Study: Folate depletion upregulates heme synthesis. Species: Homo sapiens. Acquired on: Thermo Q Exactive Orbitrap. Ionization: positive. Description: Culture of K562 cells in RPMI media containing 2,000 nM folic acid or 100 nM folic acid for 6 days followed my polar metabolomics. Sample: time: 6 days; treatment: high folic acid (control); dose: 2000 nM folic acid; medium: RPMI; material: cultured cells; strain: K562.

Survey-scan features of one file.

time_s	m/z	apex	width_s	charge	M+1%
649	261.037	3.2e5	15	-	-
649	618.450	3.2e5	13	-	-
649	437.134	3.1e5	15	-	-
649	617.698	3.0e5	26	-	-
649	712.222	2.8e5	17	-	-
649	706.657	2.6e5	13	-	-
649	195.038	2.1e5	11	-	-
649	133.061	2.1e5	24	-	-
649	392.094	1.8e5	9	-	-
649	231.061	1.6e5	22	-	-
649	313.029	1.6e5	13	-	-
649	237.196	1.5e5	436	-	-
649	261.072	1.4e5	41	-	-
649	613.160	1.4e5	13	-	-
649	766.697	1.4e5	9	-	-
649	228.232	1.3e5	498	-	-
649	263.087	1.3e5	9	-	-
649	227.067	1.2e5	15	-	-
649	389.132	1.1e5	9	-	-
649	304.162	1.1e5	15	-	-
651	228.050	1.1e6	17	-	-
651	273.037	1.0e6	15	-	-
651	336.104	6.6e5	11	2	29
651	276.071	5.4e5	56	-	-
651	303.082	5.2e5	13	-	-
651	619.948	4.5e5	24	-	-
651	447.068	4.0e5	13	-	-
651	187.035	3.8e5	13	-	-
651	708.511	3.3e5	24	-	-
651	335.096	3.3e5	9	-	-
651	627.950	3.2e5	15	-	-
651	705.796	3.1e5	19	-	-
651	324.059	2.8e5	15	-	-
651	706.513	2.4e5	26	-	-
651	274.056	2.4e5	28	-	-
651	643.927	2.3e5	15	-	-
651	410.123	2.1e5	15	-	-
651	169.025	2.0e5	11	-	-
651	220.082	1.9e5	24	-	-
651	219.006	1.6e5	13	-	-
